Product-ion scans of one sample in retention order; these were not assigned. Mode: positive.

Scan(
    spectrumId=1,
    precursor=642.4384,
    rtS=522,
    peaks={
    99.081: 123,
    117.090: 429,
    118.096: 115,
    150.976: 158,
    157.104: 218,
    158.103: 111,
    175.133: 135,
    186.124: 156,
    215.144: 320,
    216.148: 156,
    233.173: 217,
    242.289: 115,
    300.953: 121,
    302.206: 131,
    303.216: 115,
    313.200: 156,
    331.725: 111,
    354.886: 113,
    360.673: 150,
    387.135: 131,
    387.244: 164,
    389.256: 181,
    446.179: 121,
    447.290: 129,
    462.688: 121,
    487.308: 111,
    516.029: 111,
    526.184: 137,
    556.078: 121,
    575.507: 119,
    583.258: 205,
    621.428: 142,
    638.314: 113,
    639.324: 265,
    640.311: 178,
    642.439: 999
}
)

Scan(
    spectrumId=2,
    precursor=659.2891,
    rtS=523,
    peaks={
    131.069: 99,
    133.084: 111,
    148.987: 122,
    171.116: 97,
    176.063: 115,
    178.092: 101,
    183.147: 109,
    249.926: 87,
    254.193: 105,
    259.091: 103,
    261.162: 138,
    267.118: 170,
    285.029: 122,
    286.851: 95,
    289.978: 111,
    291.172: 89,
    323.951: 91,
    324.187: 85,
    326.273: 85,
    336.173: 138,
    349.005: 97,
    350.269: 122,
    365.186: 113,
    388.250: 109,
    404.748: 103,
    412.423: 101,
    415.250: 107,
    454.282: 116,
    462.319: 95,
    471.223: 101,
    494.156: 93,
    513.318: 148,
    601.405: 132,
    635.740: 99,
    656.370: 97,
    659.285: 999
}
)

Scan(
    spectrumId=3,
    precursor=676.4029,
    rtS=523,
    peaks={
    97.071: 154,
    172.168: 103,
    201.093: 95,
    216.844: 116,
    229.148: 107,
    240.210: 135,
    241.105: 103,
    260.160: 151,
    260.212: 131,
    286.133: 117,
    289.162: 109,
    290.960: 109,
    291.079: 102,
    291.130: 123,
    306.170: 473,
    346.159: 103,
    364.250: 105,
    400.253: 96,
    406.245: 119,
    502.240: 105,
    507.310: 98,
    525.185: 152,
    556.394: 119,
    557.363: 119,
    563.287: 109,
    578.515: 103,
    581.244: 163,
    582.248: 142,
    616.384: 212,
    617.386: 119,
    637.295: 144,
    637.328: 165,
    638.315: 131,
    638.585: 112,
    674.459: 116,
    676.403: 999
}
)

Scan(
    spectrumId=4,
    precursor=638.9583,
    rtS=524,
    peaks={
    104.014: 193,
    115.079: 276,
    117.091: 264,
    147.975: 146,
    157.102: 164,
    157.120: 307,
    175.128: 255,
    186.124: 589,
    215.142: 164,
    229.767: 137,
    233.173: 264,
    235.161: 334,
    244.169: 305,
    255.165: 130,
    283.263: 146,
    291.219: 157,
    313.175: 141,
    322.235: 179,
    389.248: 168,
    389.769: 175,
    393.088: 168,
    394.084: 132,
    447.291: 258,
    505.331: 197,
    531.024: 132,
    542.589: 137,
    563.369: 213,
    575.553: 137,
    579.193: 148,
    581.244: 999,
    582.242: 316,
    597.312: 132,
    621.417: 143,
    625.231: 132,
    636.393: 199,
    637.305: 965
}
)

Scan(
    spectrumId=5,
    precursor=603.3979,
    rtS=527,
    peaks={
    86.099: 118,
    87.042: 126,
    106.060: 131,
    139.122: 133,
    195.098: 216,
    200.091: 118,
    239.090: 359,
    277.223: 120,
    279.206: 160,
    283.029: 166,
    301.104: 141,
    301.185: 214,
    325.213: 151,
    333.131: 118,
    339.196: 120,
    361.214: 282,
    362.201: 122,
    382.848: 124,
    388.254: 124,
    401.244: 168,
    409.269: 286,
    410.260: 203,
    411.289: 129,
    416.733: 124,
    418.338: 133,
    431.254: 137,
    488.335: 131,
    491.270: 209,
    493.294: 158,
    521.391: 311,
    543.370: 524,
    543.421: 288,
    544.388: 216,
    600.401: 118,
    601.404: 267,
    603.398: 999
}
)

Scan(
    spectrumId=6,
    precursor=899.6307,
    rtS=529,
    peaks={
    117.091: 67,
    175.151: 60,
    210.896: 70,
    226.163: 60,
    254.145: 62,
    325.276: 65,
    338.087: 75,
    373.124: 74,
    409.742: 71,
    415.168: 60,
    418.290: 260,
    426.763: 76,
    444.311: 68,
    466.359: 63,
    474.946: 68,
    496.899: 83,
    497.275: 58,
    502.310: 74,
    502.917: 71,
    504.329: 999,
    504.483: 71,
    505.338: 203,
    505.452: 70,
    506.333: 122,
    507.237: 79,
    507.422: 67,
    508.240: 58,
    518.125: 68,
    519.357: 58,
    524.488: 65,
    557.339: 65,
    576.193: 77,
    595.734: 68,
    656.913: 65,
    675.394: 62,
    811.450: 68
}
)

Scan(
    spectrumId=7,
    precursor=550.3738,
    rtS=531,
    peaks={
    86.913: 134,
    109.105: 151,
    153.052: 120,
    167.083: 140,
    181.900: 120,
    182.115: 130,
    185.083: 114,
    190.120: 167,
    204.132: 136,
    210.157: 124,
    223.061: 126,
    235.138: 277,
    235.166: 231,
    260.163: 120,
    266.173: 120,
    276.159: 999,
    277.167: 210,
    322.167: 155,
    326.133: 120,
    352.882: 122,
    365.176: 120,
    378.228: 595,
    379.229: 188,
    381.185: 149,
    393.249: 130,
    416.790: 114,
    418.295: 340,
    434.290: 322,
    438.246: 128,
    495.433: 132,
    499.690: 134,
    530.992: 122,
    547.020: 114,
    548.208: 182,
    548.350: 268,
    550.374: 871
}
)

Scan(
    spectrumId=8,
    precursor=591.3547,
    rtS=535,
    peaks={
    123.116: 169,
    156.184: 204,
    171.074: 216,
    201.124: 292,
    209.884: 213,
    213.165: 199,
    218.147: 178,
    235.133: 467,
    237.194: 187,
    260.126: 388,
    262.142: 444,
    263.130: 251,
    273.114: 172,
    277.154: 184,
    278.146: 345,
    281.140: 391,
    292.127: 222,
    296.140: 184,
    297.154: 181,
    335.235: 207,
    336.222: 187,
    338.208: 196,
    342.768: 175,
    365.989: 172,
    416.204: 193,
    468.314: 210,
    469.316: 275,
    474.282: 289,
    528.327: 213,
    529.340: 356,
    530.346: 196,
    531.325: 251,
    588.357: 511,
    588.423: 239,
    589.354: 456,
    591.352: 999
}
)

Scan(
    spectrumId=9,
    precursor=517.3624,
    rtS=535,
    peaks={
    86.101: 144,
    107.057: 106,
    121.065: 106,
    142.124: 140,
    149.131: 145,
    163.114: 106,
    167.073: 126,
    178.071: 112,
    183.069: 126,
    184.889: 116,
    191.108: 122,
    192.140: 130,
    195.020: 145,
    195.058: 112,
    207.137: 118,
    213.074: 266,
    228.919: 106,
    238.156: 108,
    243.096: 120,
    275.234: 112,
    303.167: 122,
    304.144: 201,
    309.167: 124,
    314.096: 112,
    361.249: 120,
    392.169: 106,
    405.236: 372,
    406.235: 132,
    436.216: 128,
    440.711: 132,
    457.367: 130,
    497.817: 134,
    515.348: 185,
    515.390: 671,
    515.491: 122,
    517.360: 999
}
)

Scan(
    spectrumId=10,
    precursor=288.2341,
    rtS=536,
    peaks={
    111.864: 48,
    146.065: 48,
    160.077: 63,
    164.927: 95,
    174.096: 66,
    175.068: 66,
    184.900: 60,
    186.058: 86,
    205.148: 57,
    230.158: 101,
    230.229: 68,
    235.807: 68,
    239.192: 62,
    244.168: 54,
    245.181: 72,
    254.136: 59,
    258.189: 95,
    259.225: 100,
    261.152: 54,
    272.202: 613,
    273.206: 195,
    273.256: 68,
    273.855: 56,
    274.212: 127,
    286.269: 66,
    288.233: 999
}
)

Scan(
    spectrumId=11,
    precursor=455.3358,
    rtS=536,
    peaks={
    121.061: 60,
    157.080: 69,
    165.832: 58,
    179.103: 52,
    181.084: 93,
    184.889: 65,
    187.148: 65,
    198.988: 71,
    200.029: 46,
    224.981: 53,
    233.134: 85,
    235.066: 55,
    244.998: 61,
    259.174: 62,
    275.083: 61,
    277.926: 52,
    315.160: 49,
    320.194: 46,
    326.134: 81,
    329.207: 60,
    339.299: 56,
    340.072: 52,
    340.153: 55,
    354.247: 81,
    372.257: 58,
    374.043: 60,
    388.274: 65,
    389.733: 61,
    397.197: 46,
    399.332: 56,
    406.246: 54,
    411.294: 58,
    437.850: 49,
    453.279: 47,
    453.312: 61,
    455.335: 999
}
)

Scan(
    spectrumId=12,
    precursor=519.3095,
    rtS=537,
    peaks={
    93.069: 57,
    104.072: 59,
    133.128: 58,
    140.965: 56,
    169.026: 55,
    175.112: 62,
    176.066: 54,
    177.092: 103,
    194.091: 57,
    202.127: 100,
    220.012: 56,
    220.132: 71,
    222.134: 54,
    237.113: 81,
    248.127: 60,
    250.147: 61,
    251.143: 84,
    264.159: 83,
    266.135: 60,
    275.171: 57,
    276.155: 93,
    295.085: 61,
    303.167: 93,
    344.185: 75,
    381.178: 62,
    383.214: 59,
    404.212: 77,
    405.238: 206,
    405.288: 86,
    457.314: 80,
    509.551: 57,
    516.336: 247,
    516.396: 56,
    517.360: 478,
    517.715: 64,
    519.312: 999
}
)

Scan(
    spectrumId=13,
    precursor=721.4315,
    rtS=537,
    peaks={
    85.079: 63,
    131.085: 64,
    162.100: 61,
    168.007: 61,
    184.068: 62,
    217.105: 64,
    230.133: 80,
    303.171: 68,
    334.158: 71,
    363.067: 62,
    377.314: 63,
    400.258: 67,
    468.269: 63,
    532.290: 62,
    532.371: 67,
    533.366: 85,
    546.304: 273,
    547.305: 136,
    552.349: 78,
    579.541: 76,
    588.403: 66,
    595.134: 65,
    598.404: 79,
    599.414: 67,
    607.256: 68,
    607.326: 105,
    626.915: 68,
    658.433: 326,
    659.438: 113,
    660.453: 92,
    663.411: 91,
    665.406: 77,
    718.451: 999,
    719.381: 113,
    719.452: 517,
    721.429: 804
}
)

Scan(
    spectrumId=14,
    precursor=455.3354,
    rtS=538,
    peaks={
    87.044: 137,
    147.077: 144,
    177.088: 162,
    184.889: 119,
    188.068: 112,
    193.164: 162,
    219.092: 162,
    223.121: 116,
    228.198: 128,
    233.195: 105,
    241.178: 114,
    247.115: 137,
    248.179: 166,
    254.888: 103,
    275.274: 110,
    277.214: 137,
    282.228: 125,
    299.118: 105,
    304.262: 107,
    311.932: 112,
    327.118: 146,
    331.154: 103,
    341.166: 121,
    350.240: 103,
    358.111: 128,
    371.154: 103,
    386.158: 130,
    401.233: 103,
    408.448: 100,
    416.276: 110,
    418.375: 107,
    420.313: 116,
    440.424: 114,
    453.234: 171,
    453.328: 271,
    455.337: 999
}
)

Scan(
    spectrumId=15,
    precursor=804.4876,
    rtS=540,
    peaks={
    90.979: 100,
    133.086: 76,
    142.088: 95,
    154.121: 95,
    219.101: 77,
    221.168: 95,
    253.144: 79,
    275.158: 91,
    307.153: 80,
    331.171: 85,
    378.179: 94,
    379.192: 83,
    383.277: 80,
    417.362: 79,
    423.304: 83,
    425.183: 80,
    438.206: 77,
    450.290: 91,
    474.301: 77,
    474.335: 135,
    497.861: 88,
    545.380: 77,
    552.310: 131,
    567.285: 95,
    639.398: 85,
    666.352: 119,
    693.744: 83,
    716.218: 80,
    741.469: 152,
    743.474: 138,
    744.462: 152,
    745.454: 122,
    781.470: 79,
    801.575: 82,
    802.478: 227,
    804.483: 999
}
)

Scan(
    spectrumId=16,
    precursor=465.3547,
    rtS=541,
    peaks={
    89.062: 83,
    102.097: 72,
    121.109: 53,
    129.063: 59,
    162.138: 52,
    163.137: 65,
    175.111: 63,
    177.096: 73,
    188.106: 65,
    190.120: 100,
    191.110: 120,
    192.074: 60,
    208.058: 52,
    221.118: 50,
    232.060: 52,
    232.131: 181,
    234.184: 60,
    236.130: 54,
    250.145: 164,
    265.134: 57,
    278.134: 57,
    279.156: 60,
    304.147: 75,
    306.205: 107,
    307.221: 88,
    311.292: 62,
    321.248: 62,
    334.242: 65,
    351.178: 59,
    353.228: 270,
    409.251: 53,
    410.342: 53,
    412.350: 51,
    413.182: 61,
    463.346: 52,
    465.357: 999
}
)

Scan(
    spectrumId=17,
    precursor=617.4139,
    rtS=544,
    peaks={
    100.049: 73,
    117.093: 74,
    148.052: 79,
    176.073: 79,
    181.059: 71,
    195.107: 82,
    238.144: 73,
    264.162: 109,
    272.139: 93,
    278.134: 88,
    295.162: 89,
    309.149: 72,
    311.162: 74,
    333.137: 233,
    357.250: 83,
    365.190: 88,
    365.232: 96,
    375.153: 97,
    391.279: 81,
    417.274: 99,
    445.271: 93,
    446.249: 182,
    459.288: 74,
    466.367: 73,
    475.298: 123,
    477.317: 92,
    478.323: 87,
    487.289: 73,
    505.287: 315,
    506.294: 155,
    557.392: 136,
    558.389: 175,
    560.378: 101,
    615.400: 101,
    615.581: 88,
    617.412: 999
}
)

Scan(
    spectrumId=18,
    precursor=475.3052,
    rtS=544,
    peaks={
    98.125: 207,
    109.109: 158,
    129.997: 193,
    131.090: 147,
    159.079: 163,
    169.021: 171,
    176.068: 150,
    180.007: 240,
    182.845: 155,
    184.896: 158,
    185.094: 152,
    195.061: 147,
    207.119: 191,
    215.131: 147,
    227.150: 144,
    250.065: 680,
    254.106: 185,
    270.744: 150,
    271.169: 166,
    293.164: 144,
    306.127: 999,
    323.177: 158,
    357.136: 147,
    362.187: 694,
    362.222: 212,
    363.184: 343,
    364.245: 152,
    373.173: 174,
    375.234: 166,
    417.297: 147,
    419.262: 193,
    472.326: 212,
    472.377: 177,
    473.240: 158,
    473.337: 286,
    473.384: 169
}
)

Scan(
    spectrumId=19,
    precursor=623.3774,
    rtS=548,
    peaks={
    121.102: 100,
    175.074: 113,
    176.068: 98,
    184.888: 182,
    195.100: 156,
    197.110: 97,
    234.158: 100,
    237.109: 108,
    238.117: 108,
    239.094: 177,
    239.976: 98,
    255.150: 117,
    268.146: 108,
    275.712: 109,
    276.168: 100,
    281.160: 101,
    283.116: 142,
    297.150: 146,
    308.159: 100,
    325.032: 106,
    335.227: 122,
    350.272: 111,
    391.255: 111,
    392.275: 98,
    399.219: 116,
    409.267: 143,
    421.258: 188,
    429.253: 98,
    451.210: 98,
    463.302: 138,
    511.263: 100,
    540.008: 98,
    540.410: 98,
    620.088: 137,
    621.363: 204,
    623.378: 999
}
)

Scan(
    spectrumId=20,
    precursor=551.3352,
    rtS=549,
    peaks={
    105.067: 75,
    111.043: 81,
    112.053: 76,
    124.078: 77,
    135.082: 127,
    173.103: 75,
    193.103: 81,
    202.126: 82,
    203.119: 74,
    214.904: 78,
    225.088: 86,
    232.166: 110,
    233.741: 78,
    240.879: 76,
    245.117: 90,
    258.146: 124,
    266.103: 77,
    276.159: 667,
    280.153: 75,
    290.136: 107,
    304.159: 207,
    305.153: 137,
    322.165: 433,
    331.188: 95,
    340.206: 79,
    360.213: 90,
    375.369: 78,
    377.197: 77,
    378.227: 318,
    388.279: 110,
    434.292: 91,
    437.208: 76,
    489.352: 77,
    490.352: 139,
    491.353: 145,
    551.335: 999
}
)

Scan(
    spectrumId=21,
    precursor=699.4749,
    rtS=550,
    peaks={
    99.079: 118,
    108.080: 143,
    117.090: 103,
    135.105: 105,
    157.103: 222,
    157.805: 115,
    158.105: 103,
    175.136: 118,
    186.123: 107,
    215.143: 278,
    235.159: 103,
    243.285: 135,
    252.190: 115,
    292.219: 122,
    316.282: 118,
    322.235: 135,
    334.167: 193,
    339.186: 101,
    342.770: 103,
    352.175: 366,
    362.169: 109,
    363.240: 109,
    371.240: 109,
    409.283: 103,
    441.851: 101,
    447.302: 163,
    459.278: 167,
    495.809: 101,
    507.348: 111,
    586.386: 120,
    621.447: 145,
    641.463: 105,
    643.470: 141,
    696.983: 124,
    697.488: 128,
    699.474: 999
}
)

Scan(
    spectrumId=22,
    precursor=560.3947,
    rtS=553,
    peaks={
    130.088: 131,
    153.052: 139,
    178.124: 147,
    193.044: 131,
    213.078: 142,
    217.043: 128,
    219.071: 131,
    221.091: 144,
    225.112: 174,
    229.162: 131,
    240.090: 142,
    259.189: 155,
    296.157: 136,
    302.181: 125,
    337.110: 168,
    340.115: 216,
    344.249: 144,
    362.987: 139,
    363.131: 150,
    369.236: 155,
    388.297: 152,
    391.205: 155,
    391.268: 168,
    401.228: 144,
    429.227: 174,
    448.267: 243,
    449.267: 248,
    450.207: 166,
    451.233: 243,
    478.331: 136,
    502.271: 147,
    513.367: 128,
    520.299: 128,
    544.085: 134,
    558.365: 136,
    560.389: 999
}
)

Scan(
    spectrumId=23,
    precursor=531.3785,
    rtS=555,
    peaks={
    103.056: 115,
    116.072: 115,
    137.064: 201,
    139.076: 240,
    169.047: 135,
    174.006: 115,
    177.051: 125,
    179.077: 125,
    181.220: 168,
    185.080: 125,
    193.049: 137,
    195.067: 314,
    196.070: 115,
    211.059: 172,
    212.058: 142,
    213.075: 410,
    214.080: 160,
    223.097: 115,
    248.093: 127,
    251.130: 137,
    253.258: 121,
    263.157: 119,
    285.140: 115,
    289.108: 115,
    321.116: 121,
    331.237: 320,
    332.225: 174,
    341.187: 125,
    377.190: 133,
    419.253: 277,
    420.250: 180,
    423.195: 121,
    427.273: 121,
    432.280: 123,
    529.382: 142,
    531.380: 999
}
)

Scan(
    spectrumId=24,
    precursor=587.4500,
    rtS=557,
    peaks={
    112.086: 76,
    128.073: 69,
    133.082: 79,
    148.987: 63,
    150.064: 84,
    165.092: 71,
    168.136: 72,
    177.114: 90,
    183.152: 81,
    184.891: 80,
    196.101: 80,
    200.868: 57,
    241.108: 83,
    284.117: 72,
    290.136: 73,
    320.137: 72,
    337.963: 68,
    366.111: 79,
    370.181: 64,
    370.265: 103,
    372.157: 81,
    381.301: 85,
    389.292: 60,
    391.771: 81,
    401.240: 75,
    407.271: 90,
    414.395: 72,
    429.186: 75,
    451.307: 75,
    453.344: 73,
    457.283: 72,
    478.253: 57,
    492.685: 95,
    583.892: 99,
    585.324: 105,
    587.449: 999
}
)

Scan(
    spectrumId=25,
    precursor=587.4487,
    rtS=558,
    peaks={
    105.069: 138,
    124.111: 162,
    206.083: 107,
    211.118: 138,
    230.120: 107,
    231.174: 134,
    241.101: 105,
    245.841: 131,
    257.190: 107,
    262.142: 125,
    279.232: 131,
    284.180: 113,
    294.200: 140,
    296.201: 116,
    304.286: 142,
    306.189: 125,
    328.017: 116,
    338.164: 122,
    372.233: 105,
    375.192: 118,
    391.291: 127,
    401.203: 122,
    415.305: 107,
    419.240: 111,
    451.286: 234,
    452.317: 111,
    459.183: 129,
    478.240: 211,
    501.215: 145,
    519.882: 120,
    531.413: 105,
    542.213: 129,
    550.312: 116,
    584.443: 105,
    584.501: 167,
    587.447: 999
}
)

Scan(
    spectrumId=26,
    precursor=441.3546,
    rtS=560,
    peaks={
    66.040: 73,
    97.098: 72,
    107.047: 58,
    116.110: 61,
    121.100: 75,
    125.096: 94,
    155.090: 72,
    167.034: 54,
    170.178: 57,
    184.895: 77,
    205.087: 63,
    211.103: 57,
    219.174: 57,
    229.126: 83,
    247.011: 56,
    253.191: 77,
    261.219: 58,
    274.117: 79,
    279.119: 59,
    282.273: 58,
    305.261: 62,
    305.316: 70,
    323.267: 98,
    328.200: 130,
    329.202: 58,
    331.138: 63,
    340.317: 62,
    378.685: 68,
    383.193: 66,
    402.889: 61,
    403.288: 63,
    416.156: 59,
    439.282: 89,
    439.318: 104,
    439.502: 64,
    441.354: 999
}
)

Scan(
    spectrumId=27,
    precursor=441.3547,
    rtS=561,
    peaks={
    92.084: 51,
    103.056: 97,
    107.045: 55,
    120.004: 72,
    120.085: 76,
    121.102: 49,
    125.023: 70,
    137.058: 77,
    139.041: 63,
    141.123: 54,
    142.124: 88,
    145.866: 64,
    152.105: 85,
    153.116: 51,
    157.079: 70,
    169.098: 72,
    176.071: 91,
    185.134: 61,
    224.879: 56,
    246.109: 60,
    268.159: 81,
    268.264: 55,
    284.157: 64,
    299.192: 54,
    310.185: 87,
    310.311: 55,
    327.844: 49,
    328.193: 149,
    329.203: 79,
    357.158: 56,
    367.229: 67,
    377.232: 64,
    398.361: 67,
    425.183: 56,
    439.339: 68,
    441.353: 999
}
)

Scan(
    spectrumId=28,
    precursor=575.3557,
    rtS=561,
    peaks={
    95.085: 122,
    105.071: 122,
    118.089: 101,
    165.864: 122,
    183.014: 138,
    212.144: 103,
    221.112: 94,
    262.081: 105,
    306.164: 103,
    324.197: 122,
    343.143: 101,
    346.788: 101,
    349.174: 165,
    350.156: 107,
    351.104: 188,
    377.278: 122,
    377.305: 113,
    384.217: 96,
    404.211: 128,
    461.295: 241,
    462.280: 203,
    463.229: 260,
    463.329: 103,
    464.240: 174,
    464.292: 107,
    467.209: 105,
    471.166: 111,
    497.244: 121,
    528.392: 115,
    535.316: 201,
    537.311: 121,
    544.405: 98,
    558.380: 132,
    572.547: 107,
    573.424: 293,
    575.354: 999
}
)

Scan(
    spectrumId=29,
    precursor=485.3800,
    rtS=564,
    peaks={
    127.943: 115,
    138.065: 133,
    146.910: 168,
    151.079: 126,
    165.090: 117,
    169.101: 122,
    170.077: 115,
    197.087: 135,
    215.146: 119,
    224.105: 93,
    226.956: 128,
    227.084: 95,
    233.155: 122,
    242.845: 108,
    252.095: 144,
    260.760: 102,
    265.063: 84,
    279.164: 95,
    307.223: 91,
    328.842: 91,
    329.177: 104,
    331.250: 84,
    334.224: 119,
    358.196: 93,
    361.155: 119,
    367.176: 102,
    367.233: 93,
    385.298: 82,
    386.282: 137,
    413.133: 146,
    447.359: 102,
    460.368: 113,
    461.384: 97,
    483.322: 128,
    483.366: 230,
    485.379: 999
}
)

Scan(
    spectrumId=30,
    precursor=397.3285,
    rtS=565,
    peaks={
    102.093: 71,
    154.203: 39,
    164.929: 43,
    186.090: 65,
    190.167: 55,
    191.201: 51,
    195.122: 104,
    228.113: 62,
    241.181: 59,
    287.956: 46,
    290.085: 66,
    302.793: 49,
    311.292: 59,
    335.104: 61,
    346.409: 74,
    353.232: 40,
    378.909: 47,
    379.730: 82,
    380.695: 55,
    395.237: 67,
    397.328: 999
}
)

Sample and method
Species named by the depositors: Homo sapiens
Mass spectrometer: maXis
Preparation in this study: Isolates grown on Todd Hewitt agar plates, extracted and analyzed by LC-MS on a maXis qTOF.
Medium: Todd Hewitt agar
Material: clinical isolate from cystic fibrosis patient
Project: CF Strains Todd Hewitt Agar
